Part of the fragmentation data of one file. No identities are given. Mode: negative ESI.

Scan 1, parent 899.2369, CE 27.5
107.014 20
151.004 73
178.998 28
243.030 54
255.030 164
271.025 322
272.029 28
300.028 602
301.035 234
609.146 999
610.149 160

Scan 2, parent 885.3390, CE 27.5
71.014 45
101.025 26
163.077 999
164.080 53
245.093 29
367.140 23
387.205 27
429.213 26

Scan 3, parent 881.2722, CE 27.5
133.030 106
163.041 29
284.032 81
285.040 71
297.041 136
298.048 71
299.056 165
327.051 999
328.055 74
339.052 34
357.062 249
369.062 30
447.093 951
448.097 111

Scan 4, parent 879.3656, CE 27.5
122.037 141
134.037 25
165.056 119
171.082 74
193.051 96
213.092 999
214.096 110
239.071 93
257.082 23
297.040 55
419.135 985
420.139 155
421.142 38
459.093 44

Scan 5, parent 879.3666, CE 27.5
71.014 39
85.029 21
101.024 23
113.025 23
122.037 133
171.082 68
213.092 994
214.096 83
239.071 81
257.082 32
299.056 21
419.135 999
420.138 126
421.141 24

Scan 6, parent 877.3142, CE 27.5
71.014 21
81.035 21
122.038 150
171.082 78
213.092 999
214.096 110
239.071 72
257.081 26
419.135 915
420.139 158
421.141 49

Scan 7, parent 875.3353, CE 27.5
122.037 137
169.102 21
171.082 68
213.092 999
214.095 63
239.071 84
257.083 23
419.135 902
420.138 75

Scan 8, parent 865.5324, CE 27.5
71.014 34
97.065 21
101.024 45
161.046 27
195.140 51
221.154 34
235.082 66
253.093 181
277.217 999
278.221 95
291.198 138
309.207 512
310.210 36
670.263 21

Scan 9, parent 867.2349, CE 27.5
96.960 202
122.037 134
171.082 75
213.092 999
214.095 76
239.071 76
284.033 92
285.041 585
327.051 204
357.062 97
419.135 882
420.139 117
447.093 579
448.096 82

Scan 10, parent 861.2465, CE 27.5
133.030 95
175.040 27
284.033 78
285.040 80
297.041 136
298.048 86
299.056 157
327.051 999
328.055 100
339.051 33
357.062 269
369.062 28
447.093 894
448.097 106

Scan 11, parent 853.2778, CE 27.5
71.014 57
85.030 23
96.960 56
101.024 30
135.045 30
148.053 999
149.056 45
161.046 27
163.040 204
163.077 946
164.080 48
178.064 160
193.087 242
203.056 54

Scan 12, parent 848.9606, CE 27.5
59.014 457
174.993 260
217.003 999
218.006 39
374.993 609
375.996 38
532.982 321
533.987 23
690.970 55

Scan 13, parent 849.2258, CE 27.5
59.014 81
117.035 42
167.087 43
169.066 101
211.077 999
212.080 82
237.056 48
283.061 200
311.056 348
312.060 39
417.120 800
418.123 95
431.099 492
432.101 64

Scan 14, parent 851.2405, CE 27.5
122.038 152
134.038 73
165.056 336
171.082 76
193.051 271
213.092 999
214.096 75
239.071 73
283.062 155
311.057 258
341.067 137
419.135 907
420.139 92
431.098 483

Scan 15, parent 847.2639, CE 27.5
91.019 64
96.960 45
169.066 49
210.069 41
224.013 38
237.055 39
238.064 47
239.071 239
282.084 38
283.079 633
284.082 46
522.151 36
551.152 36
847.264 999

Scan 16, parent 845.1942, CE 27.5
212.048 44
213.056 63
223.040 40
224.048 129
239.034 43
268.038 303
269.044 62
270.053 50
283.061 874
284.064 73
298.049 959
299.052 76
313.072 999
314.076 90

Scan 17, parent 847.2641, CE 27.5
59.014 39
91.019 78
96.960 618
169.066 59
210.069 61
238.064 49
239.072 245
282.082 46
283.079 648
284.083 62
522.148 36
551.153 45
685.209 41
847.264 999

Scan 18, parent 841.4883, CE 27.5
60.906 248
61.961 261
61.988 292
277.218 999
291.195 373
309.207 797
313.242 211
470.260 231

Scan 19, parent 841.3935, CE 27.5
135.045 32
136.053 106
183.082 22
225.092 85
226.099 21
227.108 414
228.111 32
347.202 64
373.181 37
391.192 74
409.202 999
410.206 123
841.390 47

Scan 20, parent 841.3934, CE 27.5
107.050 40
135.045 92
225.092 197
226.099 52
237.092 40
256.075 34
307.171 89
347.202 104
365.212 35
373.182 57
391.192 98
409.202 999
410.206 114
841.394 92

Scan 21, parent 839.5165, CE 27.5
97.030 57
165.129 33
171.103 43
195.139 60
221.155 38
223.134 28
247.206 27
273.185 20
291.197 334
292.201 29
293.213 24
309.207 999
310.211 90

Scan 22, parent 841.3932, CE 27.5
107.050 59
135.045 142
213.092 39
225.092 63
226.100 67
251.145 22
277.160 28
295.170 125
365.212 89
391.192 379
392.195 48
409.202 999
410.205 110
841.393 90

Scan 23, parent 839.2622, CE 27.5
96.960 78
133.030 126
163.040 39
175.040 36
284.033 94
285.041 66
297.041 153
298.048 91
299.056 180
327.051 999
328.055 89
357.062 253
447.094 938
448.097 109

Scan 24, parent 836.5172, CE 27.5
61.988 999

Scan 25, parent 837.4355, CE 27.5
107.050 28
225.092 311
226.098 51
239.108 26
279.139 179
363.233 382
364.236 49
407.223 999
408.226 141
837.434 85

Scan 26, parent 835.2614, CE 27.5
158.038 52
173.061 54
175.040 58
175.077 39
177.019 70
217.051 300
227.071 77
235.061 34
395.077 97
409.132 155
410.096 76
425.125 999
426.128 127
835.262 275

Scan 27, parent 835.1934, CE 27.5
93.035 132
133.030 117
137.025 257
284.033 88
285.040 82
297.041 173
298.048 95
299.056 166
327.051 999
328.055 147
357.062 251
387.093 73
447.093 909
448.097 163

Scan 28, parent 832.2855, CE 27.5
59.014 39
74.991 87
96.960 31
99.027 446
99.045 123
150.032 31
155.054 105
165.056 30
213.092 97
239.111 999
240.114 67
326.143 41
368.154 243
419.134 67

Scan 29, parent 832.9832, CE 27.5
59.014 503
174.993 259
201.025 21
217.003 999
218.006 28
359.016 39
374.992 567
375.996 33
517.006 26
532.982 266
533.984 20
690.973 53

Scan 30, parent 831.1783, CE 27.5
59.014 40
107.014 21
133.030 112
149.024 23
151.004 52
175.040 25
199.039 22
239.035 69
254.059 44
282.054 209
285.041 999
286.044 64
297.077 350
298.080 35

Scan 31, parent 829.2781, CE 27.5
59.014 27
71.014 20
146.038 448
147.041 23
161.061 148
164.048 307
179.072 999
180.075 45
193.051 25
401.145 35

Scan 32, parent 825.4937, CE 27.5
61.988 999
65.077 307
118.957 309
174.174 312
228.770 498
662.812 449

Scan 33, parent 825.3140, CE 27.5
59.014 999
61.988 40
96.960 41
116.929 83
207.103 53
237.093 26
241.123 31
253.123 24
293.155 37
309.148 22
311.165 78
355.155 303
356.159 29
395.113 53

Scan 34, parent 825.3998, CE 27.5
67.019 50
107.050 62
135.045 148
225.092 209
226.100 84
239.108 211
347.202 136
349.217 206
375.197 322
393.207 999
394.211 132
409.202 749
410.205 98
825.397 157

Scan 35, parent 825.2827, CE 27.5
59.014 77
117.035 82
161.025 30
163.040 37
269.044 25
283.061 414
284.065 46
293.046 26
311.056 776
312.060 67
323.057 32
341.066 67
431.098 999
432.102 129

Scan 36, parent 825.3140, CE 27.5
59.014 999
61.988 40
96.960 41
116.929 83
207.103 53
237.093 26
241.123 31
253.123 24
293.155 37
309.148 22
311.165 78
355.155 303
356.159 29
395.113 53

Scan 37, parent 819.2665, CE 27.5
130.042 32
145.066 31
158.037 58
173.061 49
175.076 50
217.051 319
227.072 73
235.061 46
259.098 42
379.082 92
394.106 70
409.129 999
410.133 120
819.266 177

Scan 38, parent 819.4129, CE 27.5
61.988 92
67.019 47
96.960 54
107.050 41
135.046 60
225.092 136
226.099 56
239.108 164
307.170 49
347.201 94
373.180 40
391.193 108
409.202 999
410.206 149

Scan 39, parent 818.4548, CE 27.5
61.988 999

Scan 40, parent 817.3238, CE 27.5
61.988 26
223.076 42
235.077 23
251.072 39
263.071 317
264.078 66
301.123 36
303.102 45
317.118 46
318.126 84
319.134 63
389.176 999
390.179 129
407.187 128

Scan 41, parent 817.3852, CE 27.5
59.014 999
61.988 45
71.014 27
141.017 520
277.218 49
359.221 35
397.135 113
415.146 24
437.127 33
697.348 21

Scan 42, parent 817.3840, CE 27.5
59.014 999
61.988 46
71.014 23
89.025 22
101.024 21
141.017 540
277.217 62
359.221 42
397.135 116
415.145 21
419.117 23
437.128 40
697.343 25

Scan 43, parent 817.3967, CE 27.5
96.960 156
108.022 75
119.050 999
121.030 73
152.012 71
175.077 73
227.072 73
227.108 141
269.118 69
287.128 167
407.187 963
408.191 202
409.131 100
409.202 487

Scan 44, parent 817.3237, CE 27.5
210.069 42
223.077 188
247.076 42
275.072 185
289.087 210
290.093 55
329.118 67
331.134 57
345.186 377
346.189 57
371.165 96
389.176 999
390.179 139
407.186 155

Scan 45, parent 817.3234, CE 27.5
107.051 33
119.050 999
120.054 40
157.066 44
161.024 60
175.077 39
227.072 55
287.129 348
305.139 48
407.186 953
408.189 134
409.129 105
585.250 77
817.323 168

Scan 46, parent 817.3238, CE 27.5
223.076 32
235.077 28
245.061 21
251.071 42
263.071 329
264.078 68
301.123 38
303.103 40
317.119 47
318.126 82
319.134 81
389.176 999
390.180 143
407.186 105

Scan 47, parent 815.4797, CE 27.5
59.014 50
71.014 28
80.965 46
83.050 55
209.118 999
210.122 65
227.129 109
235.084 27
253.093 84
277.218 669
278.221 63
387.161 161
388.164 35
407.185 27

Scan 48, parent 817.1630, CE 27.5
133.030 147
151.004 61
211.040 149
239.035 365
240.042 89
267.030 321
268.037 150
282.054 267
283.061 527
284.065 51
285.041 999
286.045 85
487.125 757
488.128 113

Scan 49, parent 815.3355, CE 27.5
59.014 59
71.014 36
89.025 20
119.050 40
135.045 20
146.037 438
161.061 120
163.040 20
164.048 321
179.072 999
180.075 65

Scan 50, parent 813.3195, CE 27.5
59.014 43
71.014 23
89.025 31
146.038 728
147.041 34
161.061 419
162.064 23
164.048 79
179.072 999
180.075 51

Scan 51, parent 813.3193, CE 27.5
59.014 54
71.014 34
89.025 29
146.037 711
147.040 30
161.061 405
162.064 23
164.048 102
179.071 999
180.075 55

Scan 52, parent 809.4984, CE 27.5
61.988 621
70.997 999
251.089 427
277.218 833

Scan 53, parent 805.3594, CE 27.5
61.988 45
159.081 82
167.035 64
203.072 274
221.082 113
225.092 64
239.108 115
347.201 51
365.104 98
380.126 54
395.150 999
396.153 128
409.202 427
410.205 55

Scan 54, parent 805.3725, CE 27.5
179.087 30
223.077 273
224.083 61
225.092 29
264.079 49
303.103 65
304.111 105
347.202 255
348.205 31
373.181 206
374.184 29
391.192 999
392.195 134
805.372 58

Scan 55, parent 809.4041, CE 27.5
107.050 42
135.045 97
225.092 81
226.100 59
261.129 36
305.191 52
331.207 32
349.217 235
350.222 27
375.197 359
376.201 52
393.207 999
394.211 124
809.404 72

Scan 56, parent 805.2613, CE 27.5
79.957 37
96.960 999
137.025 22
165.019 77
166.027 25
180.043 43
181.051 32
195.066 57
225.077 48
417.156 41
595.218 38

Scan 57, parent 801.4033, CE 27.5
69.009 59
118.949 55
135.045 81
140.045 56
320.787 70
349.216 186
375.195 351
393.207 999
394.209 127
626.352 56

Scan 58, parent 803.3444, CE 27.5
61.988 31
119.050 43
157.066 35
215.071 26
225.092 35
261.128 58
305.192 112
331.209 28
349.217 71
375.196 999
376.200 117
393.207 545
393.259 27
394.212 67

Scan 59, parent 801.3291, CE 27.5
223.077 41
227.071 36
251.071 44
259.113 34
263.072 84
264.079 98
289.087 34
303.103 262
304.110 238
305.114 30
345.186 31
373.181 999
374.184 131
391.192 155

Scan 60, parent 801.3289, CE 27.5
119.050 999
120.054 42
130.043 42
145.066 31
157.066 39
175.077 34
227.072 58
271.134 210
289.145 187
391.192 881
392.195 126
409.130 105
569.255 76
801.326 90

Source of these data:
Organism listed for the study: Amorpha fruticosa
Acquired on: Q Exactive
Title: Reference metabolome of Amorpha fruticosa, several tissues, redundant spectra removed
